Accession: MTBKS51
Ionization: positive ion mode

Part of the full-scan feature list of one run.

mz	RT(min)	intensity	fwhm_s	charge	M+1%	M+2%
174.097	2.36	6.0e1	3	-	-	-
439.041	2.36	5.5e1	3	-	-	-
520.001	2.36	4.8e1	3	-	-	-
386.131	2.37	1.1e2	3	-	-	-
325.140	2.37	5.2e1	3	-	-	-
151.082	2.39	4.5e1	4	-	-	-
209.043	2.41	1.2e2	4	-	-	-
180.065	2.41	9.3e1	3	-	-	-
181.054	2.43	1.2e2	3	-	-	-
365.086	2.43	1.0e2	3	-	-	-
163.042	2.43	8.5e1	3	-	-	-
367.065	2.43	7.2e1	3	-	-	-
135.049	2.43	6.0e1	3	-	-	-
770.068	2.43	4.9e1	3	-	-	-
381.062	2.44	1.2e2	3	1	9	11
396.019	2.44	1.1e2	3	-	-	-
577.065	2.44	8.2e1	3	-	-	-
197.047	2.44	7.8e1	4	-	-	-
467.171	2.44	3.1e1	5	-	-	-
322.115	2.44	9.1e1	5	-	-	-
357.996	2.45	8.9e1	2	-	-	-
359.008	2.45	7.1e1	4	-	-	-
247.127	2.46	1.1e2	4	-	-	-
138.055	2.46	7.9e1	3	-	-	-
111.044	2.46	7.4e1	2	-	-	-
392.093	2.46	4.4e1	4	-	-	-
329.056	2.47	9.0e1	4	-	-	-
143.035	2.48	8.1e1	4	-	-	-
103.075	2.49	4.1e1	2	-	-	-
508.152	2.51	6.3e1	5	-	-	-
327.048	2.52	1.1e2	3	-	-	-
109.027	2.52	6.4e1	4	-	-	-
443.154	2.52	3.3e1	5	-	-	-
109.030	2.53	6.4e1	4	-	-	-
385.102	2.54	4.7e1	4	-	-	-
310.077	2.55	5.4e1	2	-	-	-
381.001	2.55	4.0e1	3	-	-	-
454.171	2.55	1.2e2	3	-	-	-
178.052	2.56	4.1e1	3	-	-	-
121.084	2.57	1.0e2	3	1	5	-
131.050	2.57	6.3e1	2	-	-	-
103.055	2.57	4.6e1	2	-	-	-
149.061	2.57	4.0e1	4	-	-	-
550.268	2.58	1.2e2	3	-	-	-
327.988	2.60	5.2e1	3	-	-	-
186.959	2.60	5.3e1	18	-	-	-
344.085	2.61	3.5e1	4	-	-	-
158.081	2.64	9.6e1	5	1	14	-
358.089	2.64	5.4e1	6	-	-	-
384.115	2.65	7.6e1	3	-	-	-
711.205	2.66	4.8e1	2	-	-	-
130.009	2.66	4.4e1	22	-	-	-
141.959	2.67	9.0e1	62	-	-	-
146.060	2.67	5.8e1	3	-	-	-
430.131	2.67	3.5e1	3	-	-	-
111.022	2.68	3.8e1	7	-	-	-
333.104	2.68	3.7e1	3	-	-	-
128.952	2.69	6.8e1	27	-	-	-
186.959	2.71	4.8e1	4	-	-	-
449.217	2.72	7.6e1	2	-	-	-
282.977	2.75	6.8e1	3	-	-	-
228.050	2.76	3.2e1	4	-	-	-
102.013	2.80	3.9e1	25	-	-	-
240.089	2.83	7.8e1	3	-	-	-
170.100	2.83	7.2e1	3	-	-	-
367.120	2.83	6.7e1	4	-	-	-
220.084	2.83	4.5e1	3	-	-	-
504.063	2.83	4.5e1	3	-	-	-
128.952	2.88	7.1e1	19	-	-	-
361.026	2.93	9.6e1	3	-	-	-
186.956	2.93	6.1e1	21	-	-	-
332.075	2.93	4.6e1	4	-	-	-
710.206	2.93	6.8e1	5	-	-	-
362.035	2.93	5.6e1	3	-	-	-
219.078	2.94	1.3e2	3	-	-	-
111.983	2.97	3.4e1	3	-	-	-
154.985	2.98	3.4e1	8	-	-	-
111.018	2.98	3.7e1	8	-	-	-
284.989	2.98	3.4e1	4	-	-	-
239.147	3.02	5.4e1	4	-	-	-
239.151	3.03	5.1e1	5	-	-	-
102.013	3.04	3.7e1	12	-	-	-
158.003	3.06	1.1e2	61	-	-	-
111.022	3.07	3.9e1	8	-	-	-
395.012	3.08	8.9e1	2	-	-	-
475.977	3.09	6.1e1	3	-	-	-
180.050	3.09	5.6e1	4	-	-	-
162.042	3.09	4.8e1	4	-	-	-
196.044	3.09	3.5e1	3	-	-	-
191.111	3.10	3.2e1	4	-	-	-
702.196	3.14	5.4e1	3	-	-	-
130.009	3.14	5.2e1	27	-	-	-
117.091	3.15	9.5e1	3	-	-	-
332.025	3.15	6.3e1	3	-	-	-
342.175	3.15	6.2e1	2	-	-	-
349.109	3.15	6.0e1	2	-	-	-
347.129	3.15	5.8e1	4	-	-	-
379.067	3.15	5.5e1	3	-	-	-
607.182	3.20	5.7e1	3	-	-	-
193.050	3.21	7.3e1	4	-	-	-
191.035	3.22	8.3e1	2	-	-	-
186.958	3.26	6.6e1	27	-	-	-
111.019	3.26	4.2e1	14	-	-	-
410.108	3.26	3.6e1	5	-	-	-
102.014	3.27	4.5e1	14	-	-	-
131.051	3.27	4.5e1	3	-	-	-
130.008	3.28	5.0e1	11	-	-	-
130.967	3.31	9.0e1	62	-	-	-
745.223	3.34	1.1e2	3	-	-	-
1533.250	3.34	1.0e2	3	-	-	-
234.099	3.34	9.4e1	3	-	-	-
436.144	3.34	7.2e1	3	-	-	-
452.115	3.34	7.0e1	3	-	-	-
518.075	3.34	6.6e1	3	-	-	-
1004.261	3.34	6.1e1	2	-	-	-
748.157	3.34	5.1e1	3	1	77	-
1537.267	3.34	3.7e1	2	-	-	-
511.140	3.34	3.4e1	5	-	-	-
204.124	3.35	9.5e1	4	-	-	-
961.187	3.35	7.3e1	3	-	-	-
136.112	3.35	5.0e1	2	-	-	-
573.166	3.35	4.5e1	3	-	-	-
396.152	3.35	3.8e1	3	-	-	-
138.129	3.36	9.6e1	4	-	-	-
942.185	3.36	8.6e1	3	-	-	-
998.099	3.36	3.8e1	2	-	-	-
623.180	3.37	5.9e1	3	-	-	-
239.049	3.37	4.2e1	3	-	-	-
449.062	3.37	3.6e1	4	-	-	-
502.985	3.37	1.3e2	3	1	28	37
423.020	3.37	3.5e1	4	-	-	-
393.069	3.38	3.6e1	4	-	-	-
410.109	3.42	3.4e1	3	-	-	-
439.115	3.42	3.4e1	7	-	-	-
138.055	3.42	3.1e1	3	-	-	-
225.075	3.42	9.1e1	3	-	-	-
440.037	3.43	8.6e1	3	-	-	-
193.086	3.43	8.2e1	2	-	-	-
411.095	3.43	5.9e1	3	-	-	-
441.054	3.43	4.1e1	2	-	-	-
125.023	3.43	3.3e1	3	-	-	-
148.081	3.46	3.1e1	4	-	-	-
130.008	3.47	5.5e1	26	-	-	-
269.101	3.48	3.4e1	4	-	-	-
158.004	3.51	9.1e1	3	-	-	-
186.957	3.54	6.4e1	27	-	-	-
193.049	3.55	1.1e2	3	-	-	-
757.216	3.55	8.1e1	5	1	39	-
141.960	3.56	8.3e1	41	-	-	-
611.157	3.59	8.5e1	4	-	-	-
339.117	3.59	3.1e1	3	-	-	-
327.201	3.59	3.3e1	3	-	-	-
612.174	3.59	3.1e1	3	-	-	-
125.024	3.70	3.6e1	3	-	-	-
353.131	3.71	4.3e1	3	-	-	-
154.990	3.73	3.3e1	3	-	-	-
440.148	3.74	8.2e1	3	-	-	-
649.088	3.74	5.0e1	2	1	37	-
597.171	3.74	4.5e1	3	-	-	-
795.153	3.74	3.9e1	3	-	-	-
111.020	3.75	4.8e1	26	-	-	-
400.008	3.75	3.4e1	2	-	-	-
521.206	3.80	5.1e1	2	-	-	-
445.125	3.81	4.9e1	4	-	-	-
236.133	3.81	8.0e1	3	-	-	-
409.108	3.82	1.3e2	5	-	-	-
811.212	3.82	8.9e1	4	-	-	-
369.116	3.82	8.4e1	5	-	-	-
388.257	3.82	3.8e1	3	-	-	-
423.122	3.82	3.2e1	3	-	-	-
673.127	3.83	1.2e2	2	-	-	-
773.255	3.83	1.2e2	2	-	-	-
414.081	3.83	1.2e2	3	2	39	-
207.480	3.83	1.2e2	2	-	-	-
378.025	3.83	1.1e2	2	-	-	-
993.272	3.83	1.0e2	2	1	80	-
667.122	3.83	9.9e1	3	-	-	-
602.095	3.83	9.8e1	2	-	-	-
609.149	3.83	9.4e1	3	-	-	-
1059.252	3.83	8.5e1	3	-	-	-
599.154	3.83	7.3e1	3	2	56	-
1186.331	3.83	7.2e1	2	2	86	-
174.970	3.83	6.4e1	4	-	-	-
1379.892	3.83	5.5e1	2	-	-	-
550.186	3.83	5.0e1	3	-	-	-
573.140	3.83	4.6e1	2	-	-	-
145.049	3.83	4.4e1	3	-	-	-
606.138	3.83	3.4e1	2	2	111	-
1021.270	3.83	3.2e1	3	-	-	-
325.112	3.84	1.3e2	3	-	-	-
432.186	3.84	6.1e1	3	-	-	-
918.118	3.86	5.4e1	2	-	-	-
889.173	3.86	4.8e1	4	-	-	-
920.118	3.86	9.7e1	3	1	91	-
383.122	3.86	6.8e1	4	-	-	-
739.212	3.86	3.6e1	5	-	-	-
558.190	3.87	1.1e2	2	1	39	-
319.142	3.87	7.9e1	3	-	-	-
382.101	3.87	6.9e1	4	-	-	-
931.124	3.87	4.1e1	2	-	-	-
